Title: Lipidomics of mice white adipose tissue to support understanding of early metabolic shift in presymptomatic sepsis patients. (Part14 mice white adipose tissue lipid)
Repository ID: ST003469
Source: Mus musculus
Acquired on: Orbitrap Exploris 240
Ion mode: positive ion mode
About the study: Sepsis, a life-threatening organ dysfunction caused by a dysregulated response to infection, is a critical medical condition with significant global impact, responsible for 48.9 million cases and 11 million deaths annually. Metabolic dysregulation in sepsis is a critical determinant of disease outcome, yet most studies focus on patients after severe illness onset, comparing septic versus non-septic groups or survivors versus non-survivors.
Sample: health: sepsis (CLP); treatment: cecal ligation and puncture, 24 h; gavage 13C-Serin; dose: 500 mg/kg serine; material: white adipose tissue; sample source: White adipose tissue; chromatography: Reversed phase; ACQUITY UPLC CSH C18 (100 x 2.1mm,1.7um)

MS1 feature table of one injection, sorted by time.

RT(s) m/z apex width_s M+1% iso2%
33 221.170 2.1e6 3 - -
33 241.215 1.7e6 3 - -
33 265.196 1.1e6 2 - -
33 258.170 2.8e5 3 - -
33 768.536 2.7e6 3 46 -
33 521.335 1.9e6 3 - -
33 362.759 1.9e6 3 41 -
33 256.850 1.2e6 3 - -
33 469.363 1.1e6 3 24 -
33 441.332 9.5e5 3 26 -
33 315.204 9.4e5 3 26 -
33 235.185 9.0e5 3 37 -
33 406.785 7.6e5 3 33 -
33 219.712 6.8e5 3 36 -
33 529.385 4.2e5 3 - -
34 302.196 3.4e6 3 16 -
34 346.222 2.1e6 3 - -
34 246.206 1.3e6 3 - -
34 585.374 1.1e6 3 - -
34 239.248 8.5e5 3 - -
34 629.400 8.0e5 3 33 -
34 564.359 7.2e5 3 27 -
34 608.385 5.9e5 3 - -
34 652.411 4.8e5 3 36 -
34 293.191 3.8e5 3 - -
34 696.438 3.4e5 3 - -
35 217.106 3.2e6 8 - -
35 283.175 2.6e6 4 - -
35 388.254 1.9e6 3 - -
35 360.238 1.5e6 3 - -
35 344.228 1.3e6 3 - -
35 476.306 1.3e6 3 - -
35 432.280 1.2e6 3 25 -
35 467.347 1.2e6 4 - -
35 520.333 9.7e5 3 - -
35 327.201 8.4e5 3 - -
35 528.409 3.6e5 3 - -
35 272.186 3.4e6 3 - -
35 239.149 2.8e6 5 - -
35 244.227 2.0e6 3 - -
35 351.243 1.8e6 4 66 -
35 434.780 7.3e5 2 - -
36 460.254 3.4e6 3 - -
36 248.222 1.9e6 3 - -
36 348.209 1.3e6 3 - -
37 239.097 3.5e6 3 - -
37 347.204 2.3e6 3 - -
37 416.228 1.5e6 4 - -
37 227.451 1.2e6 4 - -
37 358.259 2.2e6 5 - -
37 240.080 2.1e6 3 - -
38 389.254 2.9e6 4 52 -
38 241.093 6.0e5 5 - -
39 224.084 2.7e6 4 - -
39 226.081 8.0e5 5 - -
39 298.201 4.6e5 4 - -
39 384.296 2.1e6 5 - -
39 298.217 2.1e6 5 - -
39 226.180 1.3e6 4 - -
40 367.269 2.9e6 4 - -
40 221.074 2.3e6 5 - -
40 442.337 2.2e6 5 34 -
40 357.215 2.1e6 6 47 -
40 292.263 1.8e6 5 - -
40 309.227 1.7e6 5 - -
40 724.966 1.5e6 10 74 -
40 667.951 1.4e6 6 - -
40 276.055 5.3e5 3 - -
40 399.070 1.2e6 3 - -
40 483.647 1.0e6 3 132 -
41 344.207 3.5e6 5 19 -
41 445.970 1.1e6 5 - -
41 219.712 9.2e5 4 - -
41 401.068 4.4e5 3 - -
42 498.804 2.3e6 4 45 -
42 439.101 1.8e6 4 32 50
42 228.196 1.4e6 7 - -
42 348.201 1.1e6 5 - -
42 996.600 1.0e6 3 64 -
42 304.175 1.9e6 5 - -
42 250.178 6.6e5 5 - -
43 308.028 1.7e6 5 - -
43 627.385 9.5e5 7 - -
43 206.078 9.1e5 4 - -
43 310.026 8.3e5 4 - -
43 202.123 7.8e5 6 - -
44 477.380 1.6e6 4 - -
44 297.106 1.2e6 4 - -
44 486.266 7.4e5 6 - -
44 547.279 6.1e5 4 - -
44 619.284 3.0e6 3 - -
44 219.095 2.9e6 4 - -
44 587.312 2.1e6 3 - -
44 502.280 8.9e5 3 - -
45 203.086 3.7e6 4 - -
45 446.254 3.4e6 5 23 -
45 514.297 1.9e6 6 - -
45 473.265 1.9e6 5 - -
45 277.107 1.3e6 4 - -
45 227.449 1.1e6 4 - -
45 910.491 1.1e6 3 - -
45 735.357 1.0e6 3 - -
45 461.294 9.0e5 4 - -
46 223.064 3.2e6 5 - -
46 325.026 1.8e6 3 - -
46 441.208 1.1e6 3 - -
46 472.290 1.0e6 4 - -
46 680.292 9.5e5 2 - -
46 500.301 7.4e5 4 - -
46 279.123 6.2e5 5 - -
46 513.301 5.1e5 6 - -
46 208.072 1.5e6 3 - -
46 664.323 1.4e6 2 - -
46 312.040 6.3e5 3 - -
46 602.333 5.2e5 4 - -
47 225.061 4.2e5 3 - -
48 458.289 9.1e5 3 - -
48 385.201 5.2e5 2 - -
48 578.040 4.8e5 10 - -
48 428.270 4.5e5 3 - -
48 499.808 3.5e5 2 - -
48 225.196 2.8e5 3 - -
48 540.029 4.3e5 5 143 -
48 377.166 4.2e5 3 - -
48 725.970 3.9e5 3 - -
48 282.905 3.0e5 16 - -
49 219.187 4.2e5 3 - -
49 429.228 4.2e5 3 - -
49 209.154 4.0e5 5 - -
50 355.070 1.3e6 5 30 21
50 317.130 8.8e5 3 - -
50 471.185 4.4e5 4 - -
50 362.188 4.3e5 3 - -
50 376.204 3.6e5 3 - -
50 436.149 2.8e5 3 35 -
50 279.102 2.7e5 3 - -
51 472.306 5.1e5 3 30 -
51 335.133 4.0e5 5 - -
51 399.217 2.8e5 3 - -
52 288.253 3.4e5 3 - -
52 253.180 3.1e5 4 - -
52 288.290 1.9e6 6 19 -
52 397.201 9.0e5 4 - -
52 304.300 6.0e5 5 21 -
52 307.032 5.3e5 4 20 46
52 533.285 4.1e5 4 36 -
52 792.568 4.0e5 5 45 -
52 452.322 3.7e5 3 - -
53 470.290 2.5e6 4 32 -
53 567.364 1.1e6 4 33 9
53 225.043 7.4e5 5 - -
53 414.228 6.3e5 4 - -
53 339.152 6.1e5 7 19 -
53 371.198 5.3e5 3 - -
53 442.258 3.2e5 3 - -
53 230.248 3.0e5 5 - -
54 506.267 3.0e6 3 29 30
54 433.178 2.3e6 3 26 30
54 297.082 1.4e6 4 - -
54 640.393 7.7e5 12 74 -
54 748.542 6.5e5 5 40 10
54 224.062 6.1e5 4 - -
54 450.204 5.9e5 3 30 29
54 478.236 4.7e5 3 34 -
54 337.075 4.5e5 4 26 -
54 225.060 4.4e5 4 - -
54 331.217 4.4e5 3 25 -
54 782.483 3.6e5 5 21 -
54 251.128 3.2e5 3 - -
54 298.082 2.9e5 4 - -
54 266.150 2.9e6 3 14 -
54 210.087 2.5e6 3 9 -
54 704.515 9.2e5 5 37 10
54 458.290 2.8e5 4 - -
55 660.489 1.2e6 5 32 8
55 255.159 7.1e5 3 15 -
55 263.121 4.9e5 4 15 -
55 370.295 4.7e5 3 19 -
55 297.206 4.2e5 3 19 -
55 314.233 2.7e5 3 - -
56 616.463 1.3e6 6 30 8
56 572.437 1.5e6 6 30 7
56 350.173 3.5e5 3 20 34
57 528.411 1.4e6 7 29 -
58 468.389 3.6e5 5 31 -
58 850.609 3.1e5 5 47 -
58 484.384 1.3e6 8 29 -
58 806.584 4.6e5 5 48 13
59 302.305 1.4e6 3 19 -
59 440.358 1.2e6 9 28 5
60 762.557 8.5e5 5 36 10
60 503.114 5.2e5 5 28 15
60 568.340 1.3e6 5 35 9
60 372.311 1.0e6 4 22 -
60 718.531 1.0e6 5 39 10
61 442.295 6.1e5 3 29 -
61 305.168 4.5e5 3 16 -
62 674.505 1.2e6 5 43 10
62 850.543 8.8e5 7 52 -
62 425.775 4.3e5 7 76 -
62 285.161 3.2e5 3 - -
62 299.222 3.2e5 3 - -
62 351.242 2.8e5 3 25 -
62 630.479 1.4e6 5 38 9
63 355.203 1.3e6 3 21 -
63 428.293 6.6e5 3 - -
63 526.293 6.4e5 4 - -
63 781.982 3.9e5 7 101 -
63 544.340 3.2e6 5 32 6
63 586.453 1.9e6 5 30 6
63 398.326 5.5e5 4 - -
64 542.426 2.1e6 5 27 -
64 672.767 3.3e5 8 - -
65 355.070 3.6e6 3 22 21
65 227.022 1.7e6 4 - -
65 248.059 1.6e6 3 - -
65 282.050 1.3e6 4 - -
65 207.032 9.2e5 3 - -
65 406.138 8.9e5 3 25 -
65 420.154 6.1e5 3 35 -
65 322.078 5.4e5 3 - -
65 341.109 5.2e5 3 - -
65 393.106 5.0e5 3 - -
65 250.038 5.0e5 3 - -
65 369.200 4.2e5 3 - -
65 478.177 3.9e5 4 28 -
65 494.324 3.6e5 7 49 -
65 228.022 3.5e5 3 - -
65 229.001 3.5e5 4 - -
65 542.322 2.9e5 4 - -
65 498.400 1.8e6 5 25 -
65 396.332 1.2e6 4 20 -
65 403.248 9.1e5 5 32 -
65 283.047 8.7e5 3 - -
65 226.042 7.7e5 4 - -
65 554.287 6.8e5 3 - -
65 448.185 6.4e5 4 45 23
65 227.040 5.9e5 3 - -
65 283.031 5.5e5 3 - -
65 448.342 4.6e5 3 - -
65 273.112 4.2e5 5 - -
65 820.599 3.8e5 5 - -
65 379.306 3.5e5 4 - -
65 549.045 3.3e5 4 - -
66 202.078 2.7e6 5 9 -
66 476.337 1.4e6 5 36 -
66 502.293 9.3e5 3 30 -
66 448.306 5.8e5 4 25 -
66 203.086 5.0e5 5 - -
66 233.190 4.9e5 3 - -
66 572.335 3.1e5 3 - -
67 454.374 1.7e6 5 23 -
67 335.279 1.2e6 4 22 -
67 620.358 1.1e6 5 36 -
67 353.188 1.0e6 2 13 -
67 564.296 7.2e5 3 - -
67 352.306 4.1e5 5 - -
67 776.573 3.8e5 5 43 -
67 425.230 3.7e5 3 - -
67 592.327 3.6e5 3 38 -
67 316.321 9.5e5 4 - -
67 251.143 4.9e5 5 21 -
67 732.546 4.6e5 6 54 -
67 332.331 4.2e5 4 27 -
68 424.342 1.9e6 4 28 5
68 410.348 1.1e6 5 26 -
68 478.293 9.3e5 3 24 5
68 291.253 7.4e5 3 - -
68 688.521 4.8e5 6 43 -
69 530.288 9.4e5 3 27 -
69 393.321 3.2e5 5 - -
69 291.232 2.9e5 4 15 -
69 644.495 5.8e5 5 39 9
69 634.453 2.7e5 4 29 -
70 349.295 8.2e5 5 23 -
70 418.353 5.4e5 5 29 -
70 366.321 4.5e5 5 24 -
71 355.284 7.8e5 11 18 -
71 600.468 6.1e5 7 35 8
71 546.356 5.6e5 4 32 -
71 305.269 4.8e5 5 22 -
73 556.442 6.4e5 6 33 8
73 546.399 2.7e5 5 31 -
74 356.389 1.1e6 3 30 -
74 502.374 3.2e5 4 28 -
75 282.279 6.8e5 3 18 -
75 300.290 4.1e5 3 22 -
75 521.118 2.9e5 5 50 30
75 458.348 6.0e5 5 22 -
75 776.573 3.2e5 4 48 -
75 281.295 2.9e5 4 - -
76 468.390 5.7e5 7 - -
76 359.125 2.9e5 7 21 -
77 732.547 4.5e5 4 41 -
77 414.321 8.6e5 4 26 -
77 397.295 3.6e5 4 25 -
77 384.395 3.1e5 12 25 -
77 470.385 2.7e5 4 28 -
78 417.336 3.5e6 3 28 4
78 284.331 2.0e6 3 19 -
78 424.363 5.3e5 6 26 -
79 370.295 1.5e6 4 20 -
79 688.521 6.9e5 4 34 10
79 398.327 4.0e5 4 28 -
79 293.248 1.7e6 4 23 2
79 227.128 4.8e5 4 - -
79 333.240 4.7e5 3 22 -
80 400.342 2.7e6 5 23 -
80 298.347 9.0e5 4 20 -
80 644.495 8.7e5 4 35 11
80 363.311 3.2e5 6 20 -
81 523.359 1.2e6 5 24 -
81 600.468 1.2e6 3 34 8
81 447.099 2.9e5 4 38 26
82 302.305 6.6e5 4 26 -
83 309.242 7.8e5 5 26 -
83 277.216 2.9e5 3 - -
83 556.442 1.5e6 4 34 -
83 431.068 1.3e6 3 36 -
83 286.310 7.3e5 3 - -
83 471.060 4.4e5 3 - -
83 415.037 3.4e5 3 - -
83 300.145 2.8e5 37 - -
84 449.079 2.0e6 3 37 23
84 251.047 6.6e5 3 - -
84 466.105 5.1e5 3 - -
85 426.358 2.5e6 5 26 -
85 512.415 1.9e6 3 45 -
85 219.174 1.6e6 3 - -
85 270.315 1.0e6 4 - -
85 528.393 1.2e6 4 - -
85 614.484 5.4e5 15 - -
85 229.001 5.3e5 5 - -
85 360.362 4.9e5 10 - -
86 227.022 3.7e6 4 - -
86 248.059 2.5e6 5 - -
86 282.051 2.4e6 5 - -
86 494.173 2.2e6 4 45 30
86 207.033 2.0e6 4 - -
86 449.115 1.9e6 4 - -
86 283.048 1.7e6 3 - -
86 322.077 1.6e6 3 - -
86 375.095 1.6e6 3 - -
86 283.030 1.5e6 4 - -
86 203.086 1.4e6 5 - -
86 570.458 1.2e6 11 47 -
86 227.040 1.2e6 3 - -
86 241.074 1.2e6 3 - -
86 623.063 1.0e6 4 - -
86 250.038 9.4e5 3 - -
86 227.450 8.2e5 3 - -
86 552.196 7.5e5 5 - -
86 229.019 5.8e5 3 - -
86 267.000 3.9e5 3 - -
86 209.012 3.8e5 3 - -
87 548.300 2.1e6 4 41 -
87 226.042 1.6e6 3 - -
87 341.108 1.2e6 5 - -
87 228.022 6.7e5 5 - -
87 468.389 2.7e6 4 38 -
87 256.300 1.9e6 3 22 -
87 576.332 9.7e5 5 - -
87 462.147 6.8e5 5 - -
88 636.424 5.0e5 5 - -
89 526.431 1.4e6 7 27 -
89 424.363 2.2e6 4 - -
89 487.352 1.2e6 3 24 -
89 407.337 4.7e5 3 - -
90 482.405 1.9e6 10 23 -
90 480.309 5.0e5 4 - -
91 363.310 1.4e6 3 19 -
91 380.337 1.0e6 3 26 -
91 686.575 4.9e5 3 - -
91 436.400 3.3e5 3 27 -
91 387.205 3.1e5 4 - -
92 523.097 2.7e6 4 53 32
92 540.124 2.1e6 3 47 35
92 505.087 9.2e5 4 46 34
92 568.155 6.4e5 4 49 31
92 311.258 4.8e5 8 18 -
92 324.290 4.0e5 3 - -
92 464.358 3.7e5 4 - -
92 344.352 4.1e5 4 28 -
93 438.379 1.6e6 11 - -
93 412.379 9.2e5 3 26 -
94 319.284 9.7e5 3 18 -
94 392.374 2.9e5 3 18 -
94 421.353 2.8e5 9 27 -
94 355.070 3.3e6 4 28 17
94 373.081 7.2e5 3 35 21
94 558.134 2.9e5 5 46 31
95 654.332 2.9e6 3 38 9
95 710.395 1.7e6 3 40 9
95 637.305 8.5e5 3 37 9
95 682.363 7.7e5 3 40 9
95 696.380 3.0e5 3 33 -
96 377.326 8.8e5 11 25 -
96 394.353 8.8e5 9 22 -
97 510.355 5.1e5 5 28 -
98 438.298 4.6e5 5 26 -
